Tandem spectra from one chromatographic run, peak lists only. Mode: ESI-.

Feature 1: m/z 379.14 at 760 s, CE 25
mz = [335.12];
height = [999];

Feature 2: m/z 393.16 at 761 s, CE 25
mz = [349.11];
height = [999];

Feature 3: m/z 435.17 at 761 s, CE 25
mz = [393.16];
height = [999];

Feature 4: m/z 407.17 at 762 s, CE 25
mz = [363.08];
height = [999];

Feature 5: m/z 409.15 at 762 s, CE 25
mz = [367.16];
height = [999];

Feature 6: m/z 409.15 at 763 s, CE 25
mz = [365.07];
height = [999];

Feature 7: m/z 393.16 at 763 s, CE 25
mz = [351.06];
height = [999];

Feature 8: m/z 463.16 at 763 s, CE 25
mz = [419.10];
height = [999];

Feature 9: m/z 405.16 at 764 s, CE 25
mz = [361.08];
height = [999];

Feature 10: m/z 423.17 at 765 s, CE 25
mz = [379.12];
height = [999];

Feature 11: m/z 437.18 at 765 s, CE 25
mz = [395.09];
height = [999];

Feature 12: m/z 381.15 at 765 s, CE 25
mz = [337.07];
height = [999];

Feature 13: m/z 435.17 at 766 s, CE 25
mz = [391.06];
height = [999];

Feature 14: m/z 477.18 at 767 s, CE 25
mz = [435.06];
height = [999];

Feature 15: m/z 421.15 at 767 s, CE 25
mz = [377.08];
height = [999];

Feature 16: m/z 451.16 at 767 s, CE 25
mz = [407.09];
height = [999];

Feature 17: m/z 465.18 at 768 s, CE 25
mz = [421.14];
height = [999];

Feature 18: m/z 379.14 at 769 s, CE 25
mz = [335.11];
height = [999];

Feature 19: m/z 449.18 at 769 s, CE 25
mz = [405.13];
height = [999];

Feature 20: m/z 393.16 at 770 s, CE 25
mz = [349.08];
height = [999];

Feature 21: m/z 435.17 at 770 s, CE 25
mz = [393.09];
height = [999];

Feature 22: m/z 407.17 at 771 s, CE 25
mz = [363.07];
height = [999];

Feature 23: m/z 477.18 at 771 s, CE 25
mz = [433.12];
height = [999];

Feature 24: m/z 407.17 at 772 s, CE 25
mz = [365.14];
height = [999];

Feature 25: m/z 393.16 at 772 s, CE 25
mz = [351.13];
height = [999];

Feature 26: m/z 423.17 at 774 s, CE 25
mz = [379.08];
height = [999];

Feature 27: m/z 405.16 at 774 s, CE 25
mz = [361.14];
height = [999];

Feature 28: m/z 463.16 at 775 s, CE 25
mz = [419.02];
height = [999];

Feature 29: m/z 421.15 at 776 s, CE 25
mz = [377.10];
height = [999];

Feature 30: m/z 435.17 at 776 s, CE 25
mz = [391.06];
height = [999];

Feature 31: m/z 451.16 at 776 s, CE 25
mz = [407.11];
height = [999];

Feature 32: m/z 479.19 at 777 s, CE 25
mz = [435.13];
height = [999];

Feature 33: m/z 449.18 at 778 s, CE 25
mz = [405.15];
height = [999];

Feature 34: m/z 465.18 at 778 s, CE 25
mz = [421.11];
height = [999];

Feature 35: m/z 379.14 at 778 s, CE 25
mz = [335.09];
height = [999];

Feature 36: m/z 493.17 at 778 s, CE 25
mz = [449.15];
height = [999];

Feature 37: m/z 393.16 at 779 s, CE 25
mz = [349.06];
height = [999];

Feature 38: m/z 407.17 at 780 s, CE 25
mz = [363.06];
height = [999];

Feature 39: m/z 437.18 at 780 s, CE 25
mz = [393.10];
height = [999];

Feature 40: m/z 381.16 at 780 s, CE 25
mz = [337.10];
height = [999];

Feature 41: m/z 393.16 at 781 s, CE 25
mz = [351.06];
height = [999];

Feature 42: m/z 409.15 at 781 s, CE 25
mz = [365.06];
height = [999];

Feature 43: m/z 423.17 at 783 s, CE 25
mz = [379.11];
height = [999];

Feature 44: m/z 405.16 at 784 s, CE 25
mz = [361.14];
height = [999];

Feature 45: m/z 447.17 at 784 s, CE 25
mz = [403.12];
height = [999];

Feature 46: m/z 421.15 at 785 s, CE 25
mz = [377.16];
height = [999];

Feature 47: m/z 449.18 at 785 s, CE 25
mz = [407.14];
height = [999];

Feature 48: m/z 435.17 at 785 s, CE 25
mz = [391.07];
height = [999];

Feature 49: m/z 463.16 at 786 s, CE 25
mz = [419.17];
height = [999];

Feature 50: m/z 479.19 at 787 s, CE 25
mz = [435.10];
height = [999];

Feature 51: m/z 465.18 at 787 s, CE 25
mz = [421.10];
height = [999];

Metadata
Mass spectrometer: LTQ FT Ultra
